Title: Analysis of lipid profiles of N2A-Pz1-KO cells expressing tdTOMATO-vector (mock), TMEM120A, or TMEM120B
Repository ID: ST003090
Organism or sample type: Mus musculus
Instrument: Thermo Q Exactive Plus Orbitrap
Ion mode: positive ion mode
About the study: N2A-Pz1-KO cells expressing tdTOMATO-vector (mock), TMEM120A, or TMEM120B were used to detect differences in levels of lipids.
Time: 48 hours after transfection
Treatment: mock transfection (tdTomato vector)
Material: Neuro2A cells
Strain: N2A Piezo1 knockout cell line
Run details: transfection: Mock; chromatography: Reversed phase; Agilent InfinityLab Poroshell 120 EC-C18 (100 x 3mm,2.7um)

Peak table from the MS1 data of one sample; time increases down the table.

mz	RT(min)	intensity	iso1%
786.3155	13.82	3.8e5	-
808.6412	13.82	3.7e5	-
495.4398	13.82	2.1e5	-
764.5190	13.82	1.9e5	-
781.5561	13.83	2.4e5	-
760.9617	13.83	1.5e5	-
798.0918	13.83	3.2e5	-
766.5721	13.83	3.1e5	-
816.6076	13.83	2.3e5	-
821.7094	13.84	3.8e5	-
870.6559	13.84	2.2e5	-
388.3412	13.84	1.9e5	-
765.6322	13.84	1.7e5	-
807.6941	13.85	2.2e5	-
475.3771	13.85	1.6e5	-
849.6388	13.86	2.6e5	-
764.3137	13.86	2.4e5	-
741.5593	13.86	1.7e5	-
533.8834	13.86	1.6e5	-
640.5650	13.86	1.5e5	-
860.6151	13.87	4.5e5	80
370.2006	13.87	4.3e5	-
569.5606	13.87	1.4e5	-
834.6556	13.88	2.6e5	-
360.1796	13.88	2.4e5	-
448.3260	13.89	6.5e5	-
557.4961	13.89	4.7e5	-
776.5569	13.89	3.8e5	-
782.6040	13.89	2.9e5	-
822.7121	13.89	2.3e5	-
403.2318	13.89	1.6e5	-
577.5026	13.89	1.2e5	-
703.5448	13.89	5.3e5	-
804.6100	13.89	3.0e5	-
564.5342	13.89	3.0e5	-
521.4551	13.89	1.9e5	-
461.3659	13.89	1.9e5	-
372.3182	13.89	1.9e5	-
396.4192	13.89	1.4e5	-
818.5683	13.90	4.3e5	-
777.6077	13.90	2.9e5	-
383.2031	13.90	1.9e5	-
304.2475	13.90	1.7e5	-
577.5183	13.90	1.4e5	-
864.6313	13.91	5.5e5	41
583.5118	13.91	3.7e5	-
724.6008	13.91	3.1e5	-
870.6198	13.91	2.2e5	-
747.2540	13.92	1.4e5	-
848.7281	13.93	3.8e5	-
638.6546	13.93	1.6e5	-
797.6517	13.94	2.1e5	-
552.5344	13.94	1.9e5	-
550.6277	13.94	1.6e5	-
833.7089	13.95	5.2e5	38
824.6142	13.95	3.0e5	-
840.5733	13.95	1.3e5	-
313.2729	13.95	1.2e5	-
538.5379	13.96	3.1e5	-
814.5335	13.96	3.0e5	43
898.2491	13.96	2.3e5	-
847.7248	13.96	6.6e5	-
686.5555	13.96	1.6e5	-
315.1219	13.96	1.4e5	-
370.3541	13.96	1.4e5	-
478.3883	13.96	1.2e5	-
627.6582	13.97	3.5e5	-
774.3153	13.97	1.5e5	-
776.5789	13.97	1.4e5	-
612.6393	13.98	5.6e5	48
547.5165	13.98	4.5e5	37
785.6241	13.98	2.0e5	-
751.6198	13.98	1.6e5	-
500.3702	13.98	1.1e5	-
905.3514	13.99	3.6e5	37
452.4818	13.99	3.4e5	-
868.6026	13.99	1.9e5	-
660.5399	14.00	4.5e5	45
844.6383	14.00	3.7e5	62
529.4609	14.00	3.0e5	-
583.5288	14.00	2.6e5	-
488.4667	14.00	1.5e5	-
756.5800	14.00	1.5e5	-
776.6323	14.01	2.4e5	-
816.5499	14.01	2.3e5	-
851.6553	14.01	2.3e5	-
863.7192	14.02	2.8e5	-
687.1998	14.02	1.8e5	-
481.5084	14.02	5.8e5	41
756.6338	14.02	4.6e5	52
414.3935	14.02	1.5e5	-
873.7399	14.02	1.1e5	-
862.6307	14.03	5.6e5	58
608.5240	14.03	4.4e5	-
848.6311	14.03	3.5e5	-
485.4539	14.03	2.2e5	-
570.5084	14.03	2.2e5	-
826.6305	14.04	3.7e5	-
533.8834	14.04	1.3e5	-
875.7195	14.05	3.3e5	-
792.1094	14.05	2.0e5	-
632.5239	14.05	1.6e5	-
767.5827	14.06	6.4e5	-
686.1991	14.06	4.0e5	-
781.6162	14.06	2.1e5	-
609.5273	14.06	1.9e5	-
607.3806	14.06	1.8e5	-
551.3042	14.06	1.5e5	-
889.7352	14.07	5.8e5	-
850.6514	14.07	3.9e5	-
738.5486	14.07	2.3e5	-
888.3251	14.08	3.8e5	-
876.7231	14.08	2.2e5	-
722.5260	14.08	2.1e5	-
792.6455	14.08	1.9e5	-
484.4505	14.08	4.4e5	-
873.6394	14.08	3.9e5	-
806.6252	14.08	3.6e5	-
766.6109	14.08	2.0e5	-
833.6476	14.08	1.3e5	-
800.1070	14.09	5.9e5	-
787.6582	14.09	5.5e5	-
618.5659	14.09	5.0e5	51
683.4886	14.09	2.9e5	-
779.1025	14.09	2.8e5	-
722.5092	14.09	1.6e5	-
787.9121	14.09	1.5e5	-
548.5395	14.10	3.3e5	-
827.6338	14.10	2.5e5	-
813.1156	14.10	1.9e5	-
743.5410	14.10	1.9e5	-
800.6391	14.10	1.7e5	-
608.3794	14.10	1.5e5	-
570.5086	14.10	1.5e5	-
915.7509	14.10	1.4e5	-
778.5891	14.11	3.6e5	64
723.5106	14.11	3.3e5	-
686.5555	14.11	1.9e5	-
583.5289	14.11	1.8e5	-
720.5549	14.12	6.3e5	-
799.6057	14.12	5.2e5	-
978.3174	14.12	4.4e5	-
820.5832	14.12	3.7e5	-
784.6204	14.12	3.5e5	-
890.7388	14.12	3.2e5	58
694.4947	14.12	2.1e5	56
962.2936	14.12	1.7e5	-
596.5241	14.12	1.5e5	-
762.6269	14.13	5.8e5	-
605.5346	14.13	1.9e5	-
606.5267	14.13	1.6e5	-
757.5872	14.13	1.4e5	-
564.4673	14.13	1.1e5	-
496.5080	14.14	1.8e5	-
782.6496	14.14	1.7e5	-
436.1275	14.14	9.3e4	-
560.5151	14.15	4.1e5	-
832.2620	14.15	1.7e5	-
860.6362	14.15	1.5e5	-
823.6388	14.15	5.8e5	-
874.6869	14.15	3.6e5	-
807.6299	14.15	2.9e5	-
801.1109	14.15	1.8e5	-
605.5242	14.15	1.5e5	-
723.5288	14.15	1.1e5	-
440.4088	14.15	8.9e4	-
776.6159	14.16	6.5e5	56
774.6544	14.16	4.6e5	-
541.4817	14.16	3.1e5	43
563.4639	14.16	2.8e5	-
821.5867	14.16	2.6e5	-
499.4714	14.16	1.9e5	-
793.6296	14.16	1.7e5	-
551.3089	14.16	1.1e5	-
659.5640	14.16	9.1e4	-
721.5057	14.17	3.0e5	-
605.5493	14.17	2.2e5	-
724.5133	14.17	2.0e5	-
946.7172	14.17	2.0e5	-
481.4607	14.17	1.0e5	-
403.2319	14.17	9.7e4	-
710.5171	14.18	2.5e5	-
836.6721	14.18	1.7e5	-
833.6725	14.18	1.5e5	-
861.6394	14.18	1.2e5	-
732.6075	14.18	1.2e5	-
851.6549	14.18	1.1e5	-
586.5403	14.18	1.0e5	-
847.6883	14.19	2.3e5	52
875.6913	14.19	1.9e5	-
790.3380	14.19	1.4e5	-
650.0044	14.19	1.4e5	-
689.6429	14.19	1.2e5	-
593.5690	14.20	2.8e5	-
982.2690	14.20	2.3e5	-
819.5688	14.20	1.3e5	-
922.6513	14.20	1.3e5	-
612.5559	14.20	1.3e5	-
525.4779	14.20	1.2e5	-
668.5960	14.20	9.7e4	-
740.5569	14.20	9.3e4	-
818.6424	14.21	2.3e5	-
658.5608	14.21	1.6e5	-
367.3351	14.21	1.7e5	-
743.5766	14.21	1.6e5	-
972.7329	14.21	1.5e5	-
779.6079	14.21	1.1e5	-
605.5237	14.21	9.2e4	-
749.5779	14.22	5.8e5	-
592.5654	14.22	5.2e5	-
804.6369	14.22	4.7e5	-
892.6622	14.22	3.0e5	44
863.6329	14.22	1.6e5	-
568.5011	14.22	1.5e5	-
550.6277	14.22	1.1e5	-
789.3172	14.22	8.6e4	-
550.4905	14.23	3.4e5	-
776.5553	14.23	2.0e5	57
947.7210	14.23	9.5e4	-
658.5396	14.24	4.0e5	52
328.3202	14.24	9.8e4	-
819.6656	14.24	9.2e4	-
537.5346	14.24	8.9e4	-
589.4794	14.25	4.6e5	-
567.4977	14.25	3.1e5	-
865.6500	14.25	2.8e5	-
311.2573	14.25	2.5e5	-
780.1107	14.25	1.2e5	-
805.6389	14.25	1.0e5	-
483.4399	14.25	8.0e4	-
522.5965	14.26	1.4e5	-
542.5136	14.26	1.1e5	-
652.5139	14.26	8.6e4	-
758.2207	14.27	6.4e5	73
644.5816	14.27	3.4e5	41
905.3515	14.27	1.6e5	-
793.1176	14.27	1.5e5	-
574.4822	14.27	1.1e5	-
806.6732	14.27	1.0e5	-
654.6023	14.27	9.5e4	-
574.5548	14.27	9.0e4	-
613.5486	14.27	8.8e4	-
340.2919	14.27	8.0e4	-
918.6775	14.27	1.1e5	-
371.2039	14.27	1.1e5	-
812.6524	14.27	8.1e4	-
718.5968	14.28	3.3e5	46
878.6831	14.28	2.2e5	59
304.2475	14.28	1.5e5	-
580.5656	14.28	1.3e5	-
605.5329	14.28	1.1e5	-
590.4828	14.29	2.0e5	-
758.5948	14.29	2.0e5	-
835.7243	14.29	8.0e4	-
889.3286	14.30	1.5e5	-
496.5272	14.30	1.1e5	-
829.6493	14.31	6.0e5	-
876.6580	14.31	3.3e5	-
495.5240	14.31	1.9e5	-
573.5273	14.31	1.5e5	-
332.1484	14.31	1.3e5	-
480.3077	14.31	1.1e5	-
652.6703	14.31	9.9e4	-
354.2841	14.31	9.1e4	-
558.4331	14.31	7.7e4	-
615.4949	14.32	2.9e5	-
593.5130	14.32	1.5e5	-
576.5057	14.32	1.5e5	-
589.9193	14.32	1.3e5	-
821.5857	14.32	1.2e5	-
740.5211	14.32	9.0e4	-
520.4353	14.32	9.0e4	-
537.8783	14.32	8.4e4	-
1177.8281	14.33	2.5e5	56
684.5550	14.33	2.3e5	-
646.5607	14.33	2.0e5	-
875.7557	14.33	1.7e5	-
898.6509	14.33	1.2e5	-
849.7400	14.33	1.1e5	-
539.5028	14.33	1.0e5	-
481.5165	14.33	8.8e4	-
906.3551	14.33	8.2e4	-
353.1739	14.33	7.7e4	-
790.6758	14.34	2.8e5	-
606.5083	14.34	1.8e5	-
694.5970	14.34	1.7e5	55
700.2515	14.34	1.3e5	-
822.5999	14.34	4.5e5	55
572.5241	14.34	3.9e5	-
809.6491	14.34	3.6e5	49
698.2539	14.34	3.2e5	-
688.5708	14.34	3.0e5	50
832.6885	14.34	2.6e5	-
806.6045	14.34	1.4e5	-
666.6861	14.34	1.2e5	-
808.6408	14.34	1.2e5	-
845.6073	14.34	1.1e5	-
670.5973	14.34	1.1e5	-
589.4176	14.34	1.0e5	-
766.6531	14.34	9.7e4	-
799.6029	14.35	6.0e5	-
785.6682	14.35	4.6e5	-
612.5639	14.35	3.2e5	-
662.5609	14.35	2.8e5	-
480.5132	14.35	2.6e5	-
896.6337	14.35	1.8e5	-
553.5658	14.35	1.3e5	-
862.7441	14.35	1.0e5	-
594.5166	14.35	8.7e4	-
326.2529	14.35	8.4e4	-
825.6538	14.36	3.9e5	38
848.6508	14.36	3.0e5	53
685.5584	14.36	1.6e5	-
845.6464	14.36	1.4e5	-
900.6673	14.36	1.2e5	-
478.4975	14.36	1.2e5	-
819.6929	14.36	9.8e4	-
721.6158	14.36	9.2e4	-
622.5396	14.36	8.7e4	-
851.6911	14.37	4.7e5	-
783.6078	14.37	4.5e5	24
696.6133	14.37	1.1e5	-
728.6026	14.37	8.9e4	-
566.5692	14.38	3.2e5	-
699.2547	14.38	1.6e5	-
616.4983	14.38	1.3e5	-
588.5571	14.39	1.5e5	60
624.4200	14.39	1.2e5	-
596.6443	14.39	9.5e4	-
537.4870	14.39	9.5e4	-
693.5612	14.39	8.4e4	-
604.5773	14.40	4.4e5	-
844.6424	14.40	2.0e5	-
714.5868	14.40	1.5e5	-
820.6775	14.40	1.2e5	-
399.3460	14.40	7.6e4	-
763.6394	14.40	4.5e5	-
638.5609	14.40	2.1e5	-
852.6942	14.40	1.7e5	-
786.6709	14.40	1.7e5	-
618.5446	14.40	1.1e5	-
563.5023	14.40	1.1e5	-
903.7508	14.40	9.5e4	-
643.5290	14.40	8.1e4	-
346.3325	14.41	1.9e5	-
876.7598	14.41	1.3e5	-
836.2361	14.41	1.2e5	-
622.6124	14.41	7.6e4	-
876.7034	14.42	6.2e5	55
803.6603	14.42	2.4e5	-
793.6400	14.42	1.6e5	-
665.5103	14.42	1.2e5	-
664.5866	14.42	9.6e4	-
509.5398	14.43	2.9e5	-
633.6148	14.43	1.8e5	-
854.6613	14.43	1.7e5	-
807.1339	14.43	1.4e5	-
901.6705	14.43	1.2e5	-
773.6518	14.44	1.7e5	-
611.5598	14.45	6.0e5	-
833.7093	14.45	1.1e5	-
601.5185	14.45	1.1e5	-
301.1405	14.45	9.7e4	-
709.6314	14.45	7.5e4	-
836.6676	14.46	3.7e5	-
625.5585	14.46	2.9e5	-
835.2371	14.46	2.4e5	-
720.6132	14.46	1.3e5	-
792.6677	14.46	8.6e4	-
917.7662	14.46	8.2e4	-
666.5142	14.46	7.4e4	-
595.5847	14.47	6.1e5	26
614.5713	14.47	4.2e5	-
839.6985	14.47	2.1e5	63
834.6566	14.47	1.8e5	-
846.6933	14.47	1.2e5	-
510.5432	14.47	1.2e5	-
648.5553	14.47	1.2e5	-
794.6414	14.47	1.1e5	-
511.4990	14.47	9.3e4	-
310.3098	14.47	9.1e4	-
852.6736	14.47	9.1e4	-
652.5559	14.47	3.4e5	-
708.6279	14.47	1.8e5	-
553.5661	14.47	9.1e4	-
862.6886	14.47	9.0e4	-
798.6802	14.48	1.8e5	-
442.4248	14.48	1.7e5	-
848.6139	14.48	1.2e5	-
472.4354	14.48	1.0e5	-
974.7486	14.49	3.2e5	69
570.5170	14.49	2.8e5	-
656.6177	14.49	2.6e5	-
764.6420	14.49	1.6e5	-
641.5107	14.49	1.6e5	-
891.6645	14.49	8.9e4	-
686.5918	14.50	4.3e5	44
576.5705	14.50	2.8e5	49
902.7192	14.50	1.2e5	-
878.7095	14.50	1.1e5	-
